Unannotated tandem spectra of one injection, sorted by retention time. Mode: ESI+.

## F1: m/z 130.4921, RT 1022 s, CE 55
60.9872 7
78.9977 28
97.0081 100
102.0135 3
120.0239 23

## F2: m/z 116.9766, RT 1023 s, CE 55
58.0660 4
59.0738 3
78.9977 19
97.0081 100

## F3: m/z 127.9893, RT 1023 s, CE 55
82.0064 19
84.9603 37
85.0515 27
86.9282 28
86.9563 34
86.9646 19
100.0250 18
118.0354 100
121.9546 17
124.0189 46

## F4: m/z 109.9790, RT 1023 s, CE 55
67.9525 5
68.9528 100
86.9934 4
100.0248 5
105.0037 10

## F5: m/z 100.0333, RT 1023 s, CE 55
58.0296 100
69.0343 66
82.0658 15
98.0606 19

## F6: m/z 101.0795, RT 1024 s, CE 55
58.0296 3
60.9873 16
78.9977 41
97.0081 100
101.0795 6

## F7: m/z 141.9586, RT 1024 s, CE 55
56.9431 10
60.9873 8
72.9379 18
78.9977 28
90.9483 9
97.0081 100
100.8949 4
102.0136 10
113.9641 17
120.0239 90
131.9745 5
136.0551 3
138.0343 85

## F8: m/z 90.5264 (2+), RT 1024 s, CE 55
56.9656 21
59.9351 8
65.6929 8
68.9529 100
72.9379 13
74.0624 8
76.5160 9
87.0048 18
113.9641 50
115.9643 11
119.1040 8
122.2103 9
131.9746 14
167.5701 8

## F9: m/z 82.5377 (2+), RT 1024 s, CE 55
56.9656 100
58.5055 8
60.9584 5
67.5107 19
71.0299 47
76.5159 10
79.0185 7
80.0350 10
80.9321 7
82.5377 5
100.0249 10
121.9581 8
130.9585 7
148.9688 7

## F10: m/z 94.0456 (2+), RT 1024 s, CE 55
80.9320 15
81.9965 7
82.9289 5
91.0017 58
92.0002 18
102.5097 13
121.9582 50
123.9551 21
130.9585 65
132.9554 27
139.9684 6
148.9690 100
150.9659 26
171.9848 13

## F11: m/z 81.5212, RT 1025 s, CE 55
56.9656 100
71.0298 15
79.0186 8

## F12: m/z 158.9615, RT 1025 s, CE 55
78.9977 36
97.0081 100
106.9924 39
120.0238 8
125.0028 55
130.0082 4
148.0186 3

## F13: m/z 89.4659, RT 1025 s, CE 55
56.9656 5
67.9525 8
68.9529 100
72.9379 12
87.0047 16

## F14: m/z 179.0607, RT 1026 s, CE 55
150.9068 3
151.9081 6
156.9746 9
174.9851 100
179.0610 13

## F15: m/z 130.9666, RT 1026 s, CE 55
60.9873 7
71.9300 4
78.9977 29
80.9321 6
97.0082 100
102.0135 3
107.9509 3
120.0239 22
122.0195 5

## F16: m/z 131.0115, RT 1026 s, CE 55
60.9873 5
71.9300 5
78.9977 22
80.9320 5
97.0081 100
99.0038 4
107.9509 4
120.0239 24
122.0196 5
125.9613 3

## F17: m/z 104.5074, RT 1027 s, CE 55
60.9873 10
62.9299 52
63.9294 5
78.9977 26
97.0081 100
99.0038 8

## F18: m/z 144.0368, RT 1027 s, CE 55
60.9873 26
62.9298 27
78.9979 27
84.9603 69
97.0081 74
97.0949 17
120.0238 100
121.9665 66
122.0194 50
138.0343 95

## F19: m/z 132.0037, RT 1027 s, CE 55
71.9300 13
72.9380 5
78.9977 24
80.9320 7
80.9933 6
82.9289 10
90.9038 6
97.0082 82
99.0038 73
104.9083 22
107.9509 9
120.0240 14
122.0196 100
125.9614 7

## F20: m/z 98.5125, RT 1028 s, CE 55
56.9431 5
56.9656 100
68.9529 24
72.9379 12
87.0048 4

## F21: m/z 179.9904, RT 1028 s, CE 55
151.9081 5
152.0623 4
153.0701 10
156.9746 11
174.9851 100
178.0779 40

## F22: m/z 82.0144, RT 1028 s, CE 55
56.9656 100
71.0298 22
79.0186 5
79.0549 4
80.0350 5

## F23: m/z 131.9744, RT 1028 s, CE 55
60.9874 6
71.9301 17
78.9977 25
80.9320 14
82.9289 8
90.9039 8
97.0081 100
99.0038 72
104.9083 17
107.9509 14
120.0239 16
121.9582 9
122.0196 96
125.9613 14

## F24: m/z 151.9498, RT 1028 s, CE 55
68.9528 100
70.9426 5
82.0144 4
84.9445 4
86.9933 10
100.0249 22
105.0038 23
106.0047 4
107.9603 40
118.0352 5
118.9843 14
123.0405 4
127.9895 9
128.0195 15

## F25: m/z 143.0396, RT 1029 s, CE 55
60.9500 10
60.9873 12
65.9327 10
78.9977 34
97.0082 74
100.0971 9
120.0239 98
133.8980 9
138.0344 100

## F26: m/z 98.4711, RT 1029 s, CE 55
56.9431 16
56.9656 100
68.9528 57
70.0660 5
72.9378 21
77.9582 4
90.9485 7

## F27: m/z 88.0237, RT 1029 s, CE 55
59.0468 29
66.9525 64
67.9526 100
70.0659 50
78.9978 32
88.0223 30

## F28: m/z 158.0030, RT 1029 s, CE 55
60.9873 3
78.9977 40
97.0081 100
106.9924 42
120.0239 8
125.0028 60
130.0083 4
148.0187 4

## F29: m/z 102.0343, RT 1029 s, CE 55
60.9873 16
78.9977 38
97.0081 100

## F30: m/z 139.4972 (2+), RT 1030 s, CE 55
54.9478 10
57.9356 24
69.0343 11
70.9425 10
98.8980 100
111.9687 26
116.9676 11
116.9723 71
154.9075 10
155.9002 16
156.9746 12
156.9870 16
157.9347 22
174.9851 100

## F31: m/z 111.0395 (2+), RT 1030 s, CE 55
68.9529 100
68.9830 15
70.9426 54
71.4583 12
86.9934 19
88.9531 21
96.5315 26
98.4712 12
100.0250 16
105.0038 18
105.5368 17
107.4766 14
129.8059 11
205.9184 24

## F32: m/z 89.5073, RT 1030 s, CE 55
56.9656 8
60.9586 3
67.9525 4
68.9528 100
72.9379 16
77.9995 3
87.0047 25

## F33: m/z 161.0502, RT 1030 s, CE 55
97.0082 7
120.0239 9
138.0343 100
161.0504 8

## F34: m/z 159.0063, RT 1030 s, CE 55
78.9977 31
97.0081 100
106.9924 33
120.0239 10
125.0028 48
130.0082 5
148.0186 4

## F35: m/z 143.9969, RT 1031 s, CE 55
54.9152 30
62.9298 43
66.0471 24
66.0534 30
73.8993 27
78.9976 61
84.9603 47
97.0080 97
99.8754 26
120.0239 88
120.9722 29
121.9667 64
122.0196 45
138.0344 100

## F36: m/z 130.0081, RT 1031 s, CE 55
60.9873 10
78.9978 31
97.0082 100
120.0240 26

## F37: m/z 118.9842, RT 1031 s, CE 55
58.0660 100
59.0738 84
60.9873 10
68.9528 28
76.9337 8
78.9977 18
91.0549 28
97.0082 77
102.0138 8

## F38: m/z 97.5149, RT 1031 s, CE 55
55.9352 8
56.9431 6
56.9656 100
67.9526 4
68.9529 11
72.9379 8
87.0047 5

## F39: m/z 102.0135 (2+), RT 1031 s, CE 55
60.9873 17
78.9977 41
97.0081 100
102.0136 3
120.0239 18

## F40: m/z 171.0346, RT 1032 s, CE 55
60.9873 5
72.0452 14
78.9978 26
80.9321 8
84.9603 6
89.0714 5
97.0082 100
120.0240 36
121.9584 10
130.0083 10
138.0344 9
148.0187 12
148.9689 9
148.9770 5

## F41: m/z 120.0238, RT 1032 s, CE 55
55.0339 48
62.0275 56
65.9017 59
65.9036 59
65.9570 48
97.0082 100
97.0563 57
116.9864 58
120.0243 67

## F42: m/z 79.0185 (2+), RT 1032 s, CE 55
56.9656 22
60.9873 7
67.5107 4
72.9379 9
76.5159 7
90.9484 7
97.0082 100
113.9641 10
120.0240 14
131.9746 3

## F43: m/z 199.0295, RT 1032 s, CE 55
78.9978 25
97.0082 85
106.9924 61
120.0238 7
125.0028 100
130.0081 8
148.0186 9
155.8996 5
156.9746 8
157.9039 4
174.9852 99
175.9848 9
176.0136 11
176.9813 9

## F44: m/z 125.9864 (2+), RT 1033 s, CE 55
56.9656 9
84.9277 13
84.9603 100
102.9708 16

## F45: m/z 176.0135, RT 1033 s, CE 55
78.9978 37
84.9277 15
97.0082 100
106.9925 68
120.0240 14
125.0029 98
125.9539 14
138.0344 32
148.0186 27
148.0550 18
152.9648 11
157.9039 30
166.0298 10
166.0655 10

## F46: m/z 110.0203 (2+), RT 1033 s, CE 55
67.9526 6
68.4532 14
68.9529 100
86.9934 8
98.4713 5
100.0249 6
105.0039 12
106.9769 4
107.4764 12
116.4816 10
154.9074 4
207.5327 3

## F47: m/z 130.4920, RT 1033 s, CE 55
60.9873 9
78.9977 30
97.0081 100
102.0134 4
120.0239 22

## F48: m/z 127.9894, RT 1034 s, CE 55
55.9352 90
84.9605 54
86.0607 44
86.9280 33
86.9562 43
105.9554 35
118.0353 100
124.0187 49

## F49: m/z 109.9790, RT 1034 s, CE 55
67.9525 5
68.9529 100
86.9934 5
100.0249 5
105.0038 11

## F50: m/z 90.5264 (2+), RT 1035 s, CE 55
55.9354 5
56.9657 15
68.9529 100
72.9379 27
76.5159 5
81.0809 7
87.0047 31
108.9587 9
113.9641 99
115.9644 14
116.9722 7
131.9745 28
154.9908 6
165.6872 5

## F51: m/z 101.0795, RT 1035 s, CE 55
58.0296 4
60.9873 16
78.9978 40
97.0082 100
101.0796 7

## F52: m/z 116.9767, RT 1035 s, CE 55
58.0660 6
59.0738 5
74.9383 3
78.9977 18
97.0082 100

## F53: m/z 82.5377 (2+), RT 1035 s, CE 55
56.9656 100
58.5055 7
62.0247 5
67.5107 17
71.0299 72
72.0287 8
76.5159 13
80.0351 21
80.9320 10
82.5378 15
100.0250 19
121.9584 11
130.9585 5
148.9689 11

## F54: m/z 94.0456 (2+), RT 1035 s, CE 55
80.9321 13
91.0017 67
91.4820 10
92.0002 19
102.5096 21
121.9582 54
123.9550 16
130.9585 66
132.9553 17
148.9690 100
150.9659 30
166.9797 9
171.9850 20
173.9820 8

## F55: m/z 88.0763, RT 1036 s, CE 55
60.9290 1
65.8942 1
67.9525 2
70.0660 1
88.0763 100

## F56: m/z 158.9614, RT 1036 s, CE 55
78.9977 41
97.0082 100
106.9924 40
120.0240 7
125.0028 55
130.0082 4
148.0187 4

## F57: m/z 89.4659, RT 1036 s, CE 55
56.9657 4
67.9525 7
68.9529 100
72.9379 20
77.9995 3
87.0047 29

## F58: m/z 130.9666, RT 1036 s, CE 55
60.9873 9
71.9301 5
78.9977 34
97.0081 100
99.0037 3
102.0135 3
120.0239 23
122.0194 4

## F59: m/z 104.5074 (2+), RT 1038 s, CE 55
60.9873 7
62.9299 48
78.9977 24
97.0081 100
99.0039 7
120.0240 13
121.9665 8
122.0196 20

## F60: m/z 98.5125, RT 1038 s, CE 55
56.9430 19
56.9656 100
65.9667 6
68.9529 58
72.9379 26
87.0046 11
90.9482 7

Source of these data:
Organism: Bacteroides thetaiotaomicron
MS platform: Thermo Q-Exactive HF
Material: microbial cells
Method: Fmoc-derivatization-LC-HRMS
Strain: ATCC 29148
Treatment: 13C-labelled inulin tracer
Time: 24 h
Data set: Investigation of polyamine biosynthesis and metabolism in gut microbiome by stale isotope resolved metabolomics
